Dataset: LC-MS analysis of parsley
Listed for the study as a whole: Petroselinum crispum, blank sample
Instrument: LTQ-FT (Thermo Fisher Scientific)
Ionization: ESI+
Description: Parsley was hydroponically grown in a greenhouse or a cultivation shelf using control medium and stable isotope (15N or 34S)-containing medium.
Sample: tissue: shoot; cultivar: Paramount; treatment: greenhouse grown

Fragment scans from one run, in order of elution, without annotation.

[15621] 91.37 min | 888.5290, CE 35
mz = [529.4940, 659.4835, 756.6082, 767.3972, 869.9939, 835.1848, 673.3534, 547.6591, 726.1505, 691.6602];
intensity = [100, 20, 20, 18, 15, 14, 13, 13, 11, 11];

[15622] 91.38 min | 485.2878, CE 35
mz = [337.2412, 321.3852, 411.3425, 253.2289, 466.4772, 313.2354, 441.2586, 325.1507, 468.5626, 351.2662];
intensity = [100, 50, 50, 48, 45, 39, 38, 38, 32, 31];

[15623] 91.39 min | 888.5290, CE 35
mz = [530.0439, 530.7397, 674.3672, 829.5208, 852.5471, 525.5701, 775.7077, 759.1755, 615.2319, 571.8294];
intensity = [100, 79, 62, 57, 49, 48, 43, 40, 39, 39];

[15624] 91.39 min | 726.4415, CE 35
mz = [530.2419, 709.3815, 462.2476, 669.5522, 639.1841, 529.4816, 327.0033, 399.0703, 576.3065, 512.2180];
intensity = [100, 91, 79, 61, 50, 48, 37, 36, 35, 32];

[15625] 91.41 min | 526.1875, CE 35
mz = [509.4476, 508.4171, 468.1129, 477.4970, 517.7698, 438.2151, 181.0758, 449.4971, 393.3769, 507.2293];
intensity = [100, 92, 62, 62, 58, 53, 45, 40, 39, 37];

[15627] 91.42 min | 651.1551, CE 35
mz = [271.0334, 519.1910, 565.0090, 433.0758, 475.1132, 493.4436];
intensity = [100, 62, 6, 5, 2, 2];

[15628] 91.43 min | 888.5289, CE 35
mz = [530.3711, 529.4487, 674.3003, 451.8949, 801.3773, 853.8502, 793.0809, 729.4755, 516.9521, 485.3411];
intensity = [100, 49, 34, 29, 28, 21, 20, 20, 18, 15];

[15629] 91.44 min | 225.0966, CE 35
mz = [207.0760, 184.0011, 183.0959, 189.1944, 169.1313, 197.0516, 179.1774, 167.0481, 208.9845, 104.9796];
intensity = [100, 60, 33, 14, 14, 11, 9, 8, 7, 7];

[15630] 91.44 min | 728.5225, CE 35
mz = [711.1719, 599.5599, 316.7331, 531.2606, 709.8958, 610.6180, 669.4175, 693.5180, 549.4402, 296.9719];
intensity = [100, 76, 38, 31, 31, 26, 24, 23, 22, 21];

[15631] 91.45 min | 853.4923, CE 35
mz = [835.4532, 661.4304, 653.4435, 681.5607, 523.4822, 621.4426, 673.3666, 691.1094, 276.0950, 749.2393];
intensity = [100, 58, 46, 35, 35, 30, 29, 29, 28, 28];

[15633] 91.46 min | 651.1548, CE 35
mz = [271.0007, 519.0869, 432.9937, 565.0923, 475.0706, 403.1960, 501.2428, 633.2040, 493.2407];
intensity = [100, 57, 5, 5, 4, 2, 2, 2, 2];

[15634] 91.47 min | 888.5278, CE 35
mz = [530.4571, 674.3270, 529.3803, 853.0584, 549.5217, 743.2068, 618.2704, 775.4603, 726.3566, 773.4220];
intensity = [100, 96, 38, 29, 28, 26, 26, 25, 19, 18];

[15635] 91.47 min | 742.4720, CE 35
mz = [723.9908, 725.1276, 707.1329, 545.5915, 587.8376, 688.8533, 696.4070, 627.1104, 296.9227, 689.5192];
intensity = [100, 46, 33, 30, 28, 26, 23, 22, 22, 21];

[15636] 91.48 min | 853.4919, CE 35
mz = [685.1017, 835.3416, 651.6375, 709.1859, 479.5729, 491.2785, 691.4201, 789.6856, 650.9254, 633.7620];
intensity = [100, 70, 67, 57, 53, 52, 51, 49, 46, 43];

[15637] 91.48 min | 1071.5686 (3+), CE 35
mz = [1056.1433, 647.1093, 1220.0485, 1024.4399, 1468.9669, 954.5131, 1346.2898, 1031.3660, 1021.5032, 1396.6398];
intensity = [100, 79, 51, 42, 40, 39, 38, 37, 37, 36];

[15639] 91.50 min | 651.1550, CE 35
mz = [271.0434, 519.1602, 433.1138, 565.0536, 475.1223, 403.1721, 632.8098];
intensity = [100, 63, 5, 3, 3, 3, 2];

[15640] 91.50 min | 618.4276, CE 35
mz = [582.2542, 600.4969, 414.3127, 383.3431, 233.1346, 221.1610, 399.2554, 347.0541, 255.2202, 299.2893];
intensity = [100, 74, 24, 24, 23, 20, 19, 16, 15, 15];

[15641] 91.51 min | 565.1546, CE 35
mz = [271.1005, 433.0206, 403.2465, 546.3467];
intensity = [100, 43, 3, 3];

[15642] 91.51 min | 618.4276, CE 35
mz = [601.3986, 583.3945, 271.2029, 255.1738, 400.2111, 531.3288, 558.8200, 399.3737, 389.3712, 263.2643];
intensity = [100, 66, 19, 17, 16, 16, 16, 16, 15, 15];

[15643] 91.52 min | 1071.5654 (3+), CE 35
mz = [934.1892, 1118.3553, 936.0081, 641.4015, 1215.4272, 1220.7426, 774.0618, 1073.5044, 783.3768, 1311.3984];
intensity = [100, 57, 47, 43, 37, 37, 35, 30, 30, 28];

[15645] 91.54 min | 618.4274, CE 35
mz = [600.2866, 582.5505, 233.1564, 255.1591, 490.2241, 383.2930, 414.3955, 221.1794, 477.3429, 581.9398];
intensity = [100, 88, 42, 33, 32, 29, 27, 24, 24, 22];

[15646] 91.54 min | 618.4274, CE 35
mz = [601.3087, 583.4861, 299.1269, 415.3838, 209.1577, 397.2824, 310.2511, 233.2244, 478.3848, 366.1049];
intensity = [100, 90, 25, 24, 23, 22, 19, 19, 19, 18];

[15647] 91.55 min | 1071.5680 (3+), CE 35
mz = [1405.1071, 999.3590, 1544.3833, 990.4749, 1768.0284, 497.3135, 534.9091, 997.6584, 432.2654, 1346.7101];
intensity = [100, 71, 68, 61, 61, 42, 41, 35, 34, 34];

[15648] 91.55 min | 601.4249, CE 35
mz = [583.3607, 565.3743, 543.5772, 357.3517, 283.2585, 539.4617, 441.5215, 425.3184, 225.1978, 261.2094];
intensity = [100, 19, 15, 14, 13, 13, 12, 11, 11, 10];

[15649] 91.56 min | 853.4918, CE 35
mz = [824.9830, 791.6478, 835.3660, 779.1235, 517.7266, 564.7545, 809.6158, 691.4080, 436.8829, 704.4667];
intensity = [100, 97, 87, 85, 75, 74, 70, 68, 68, 67];

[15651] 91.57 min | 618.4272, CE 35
mz = [582.3500, 600.4158, 490.4800, 255.1888, 599.8079, 414.4173, 221.1365, 233.1189, 399.1252, 567.4226];
intensity = [100, 65, 38, 33, 26, 25, 25, 24, 22, 21];

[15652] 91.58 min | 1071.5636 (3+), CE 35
mz = [1468.6776, 1091.7404, 1053.7958, 572.1797, 941.4530, 1668.8446, 760.0328, 997.2183, 1011.5714, 939.2642];
intensity = [100, 89, 76, 70, 65, 50, 50, 50, 40, 40];

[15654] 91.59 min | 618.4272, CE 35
mz = [601.3582, 583.2999, 256.1922, 272.3262, 255.2525, 384.4300, 414.1641, 392.9915, 491.4818, 274.1163];
intensity = [100, 63, 22, 22, 21, 21, 20, 20, 18, 18];

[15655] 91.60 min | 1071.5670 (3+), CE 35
mz = [1255.7834, 1215.3584, 1405.1003, 1031.3726, 1127.4753, 1092.4408, 1082.8790, 685.5377, 852.1008, 1218.0881];
intensity = [100, 81, 67, 65, 61, 54, 46, 41, 38, 36];

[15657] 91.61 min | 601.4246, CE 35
mz = [583.3438, 565.4920, 361.3584, 527.1401, 413.3697, 427.2607, 469.4075, 491.4634, 283.1278, 509.2676];
intensity = [100, 21, 12, 10, 9, 9, 9, 9, 8, 8];

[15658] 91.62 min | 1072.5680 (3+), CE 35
mz = [1220.2856, 1031.6517, 961.0360, 934.9871, 954.4209, 1470.0594, 523.3966, 884.9397, 1102.5493, 489.7192];
intensity = [100, 72, 67, 66, 55, 53, 51, 50, 48, 39];

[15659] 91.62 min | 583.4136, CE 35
mz = [565.3797, 547.4823, 491.5351, 281.2028, 264.9778, 525.1958, 221.1258, 483.2106, 375.3977, 479.2839];
intensity = [100, 21, 14, 9, 8, 8, 7, 7, 7, 6];

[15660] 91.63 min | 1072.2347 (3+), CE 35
mz = [1220.6274, 934.4210, 774.2534, 1032.5197, 1290.3097, 1405.6882, 702.9576, 1053.3651, 1362.8003, 1420.3461];
intensity = [100, 49, 49, 48, 46, 40, 39, 37, 36, 35];

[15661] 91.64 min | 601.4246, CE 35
mz = [584.3535, 566.2680, 475.2356, 521.1249, 585.4489, 499.3148, 457.4305, 413.1345, 175.1719, 197.2063];
intensity = [100, 27, 20, 19, 14, 14, 13, 12, 12, 11];

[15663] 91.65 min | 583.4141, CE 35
mz = [565.3306, 491.4081, 547.4612, 509.3943, 525.2771, 365.4023, 221.0582, 483.4871, 523.5529, 397.2878];
intensity = [100, 21, 12, 10, 9, 7, 7, 6, 6, 6];

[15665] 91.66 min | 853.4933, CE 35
mz = [554.5755, 821.3607, 608.5385, 421.4803, 303.3019, 733.5381, 614.4448, 836.1859, 837.3354, 706.4197];
intensity = [100, 95, 91, 89, 85, 71, 69, 67, 66, 61];

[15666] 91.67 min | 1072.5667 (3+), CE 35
mz = [1031.2852, 1220.4407, 1347.0054, 1215.4193, 1216.2338, 999.6836, 774.6250, 1793.1981, 960.0934, 924.8638];
intensity = [100, 85, 81, 73, 62, 60, 51, 49, 42, 41];

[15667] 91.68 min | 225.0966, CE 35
mz = [206.9802, 183.8360, 182.8727, 179.0483, 208.1563, 165.0733, 197.0511, 188.9598, 167.1118, 208.9071];
intensity = [100, 51, 25, 24, 15, 14, 12, 11, 10, 8];

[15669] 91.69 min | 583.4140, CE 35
mz = [565.3372, 547.2938, 525.2808, 509.4528, 275.0896, 221.1760, 437.3536, 491.3273, 203.0819, 379.1877];
intensity = [100, 13, 8, 7, 6, 5, 5, 5, 5, 5];

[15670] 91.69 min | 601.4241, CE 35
mz = [584.4002, 566.6236, 542.3220, 543.4009, 323.1646, 487.2957, 484.2513, 361.2203, 412.2651, 559.1413];
intensity = [100, 20, 14, 10, 10, 9, 8, 8, 7, 7];

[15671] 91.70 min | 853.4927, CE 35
mz = [836.2206, 803.2729, 628.1407, 806.4886, 321.1141, 837.1943, 575.0076, 603.1478, 347.3810, 410.2653];
intensity = [100, 38, 30, 28, 26, 26, 22, 18, 17, 15];

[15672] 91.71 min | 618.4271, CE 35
mz = [602.5625, 584.2393, 603.4583, 197.2317, 569.4402, 209.2483, 222.0711, 585.2094, 273.0198, 362.4022];
intensity = [100, 32, 23, 17, 17, 17, 16, 15, 15, 15];

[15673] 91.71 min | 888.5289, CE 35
mz = [531.3897, 675.5125, 530.0015, 857.6868, 692.9113, 872.7576, 872.0356, 529.1199, 534.5616, 660.3571];
intensity = [100, 87, 55, 50, 31, 28, 28, 27, 26, 26];

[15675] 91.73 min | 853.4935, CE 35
mz = [831.4490, 819.4061, 836.7311, 575.3001, 692.5312, 751.2899, 351.1726, 824.5707, 469.4565, 718.6387];
intensity = [100, 65, 62, 61, 49, 36, 35, 32, 29, 26];

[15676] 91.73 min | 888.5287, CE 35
mz = [872.5546, 530.1697, 717.6342, 675.0676, 531.4269, 671.6984, 465.3903, 550.2585, 675.7233, 832.6822];
intensity = [100, 75, 74, 43, 38, 29, 25, 25, 24, 21];

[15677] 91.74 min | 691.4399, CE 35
mz = [673.3090, 655.3911, 317.1968, 547.4344, 529.4365, 603.0365, 267.2979, 387.3840, 527.0996, 633.5533];
intensity = [100, 44, 17, 16, 15, 14, 14, 10, 9, 9];

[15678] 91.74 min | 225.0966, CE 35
mz = [207.0504, 183.9109, 183.0299, 165.0121, 189.0245, 178.9958, 197.1521, 167.1282, 169.0530, 208.0750];
intensity = [100, 54, 31, 24, 20, 18, 17, 16, 11, 10];

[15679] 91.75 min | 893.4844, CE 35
mz = [681.3846, 615.3071, 731.4914, 682.5200, 519.3236, 453.3575];
intensity = [100, 34, 8, 8, 5, 3];

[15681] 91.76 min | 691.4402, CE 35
mz = [673.5828, 529.4398, 473.3813, 655.1062, 267.2534, 672.9310, 637.4947, 631.6877, 549.4864, 445.2654];
intensity = [100, 62, 48, 45, 44, 41, 29, 25, 24, 21];

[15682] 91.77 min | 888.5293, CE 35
mz = [530.4901, 675.3874, 872.1953, 511.9754, 529.4594, 673.5537, 531.5007, 642.1865, 639.2371, 488.7132];
intensity = [100, 70, 60, 52, 49, 44, 43, 42, 36, 36];

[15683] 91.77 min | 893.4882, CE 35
mz = [681.4354, 615.3644, 731.4755, 682.4878, 519.2520, 453.4188, 616.3250];
intensity = [100, 34, 9, 8, 4, 4, 2];

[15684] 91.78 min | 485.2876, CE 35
mz = [467.2061, 353.1658, 215.0142, 443.3864, 425.2918, 339.1273, 239.0876, 265.0591, 295.1134, 411.4279];
intensity = [100, 96, 62, 52, 52, 52, 42, 41, 41, 39];

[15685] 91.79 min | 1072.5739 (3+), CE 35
mz = [1270.4934, 1000.1375, 1508.9659, 1355.9476, 1038.6667, 1001.9116, 1000.7638, 1446.8839, 1215.4033, 1216.1477];
intensity = [100, 82, 76, 68, 61, 55, 47, 42, 36, 36];

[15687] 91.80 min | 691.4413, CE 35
mz = [673.2524, 529.3647, 637.2834, 655.2663, 527.7484, 609.6004, 267.2977, 633.4022, 473.5233, 631.4258];
intensity = [100, 44, 21, 18, 16, 15, 15, 14, 14, 14];

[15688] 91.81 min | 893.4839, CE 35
mz = [681.3934, 615.3076, 731.4133, 682.5074, 519.2700, 453.3607];
intensity = [100, 33, 9, 5, 5, 2];

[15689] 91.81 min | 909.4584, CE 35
mz = [697.3539, 631.1553, 850.8956, 423.3373, 747.4554, 891.1395, 603.2009, 661.4464, 625.8217, 710.9639];
intensity = [100, 28, 21, 17, 14, 13, 12, 10, 10, 8];

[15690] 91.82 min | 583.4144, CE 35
mz = [566.4976, 567.2343, 565.8900, 221.0601, 463.3828, 510.2130, 554.3594, 447.3379, 503.0996, 361.0043];
intensity = [100, 51, 20, 10, 8, 8, 8, 7, 7, 6];

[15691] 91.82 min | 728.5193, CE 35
mz = [599.3600, 710.7057, 711.5352, 513.4649, 531.4527, 687.6345, 592.8940, 663.7304, 693.5696, 505.5191];
intensity = [100, 94, 49, 36, 26, 21, 21, 19, 16, 16];

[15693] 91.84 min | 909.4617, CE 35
mz = [697.3680, 747.4520, 891.1271, 631.2022, 892.0070, 659.1599, 582.2641, 407.2917, 363.3283, 635.1775];
intensity = [100, 31, 18, 15, 13, 5, 5, 5, 5, 5];

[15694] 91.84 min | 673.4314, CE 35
mz = [655.4615, 637.4721, 351.3537, 587.2568, 369.1871, 395.2770, 269.2837, 654.8259, 339.2207, 443.2486];
intensity = [100, 67, 39, 33, 32, 30, 24, 24, 23, 21];
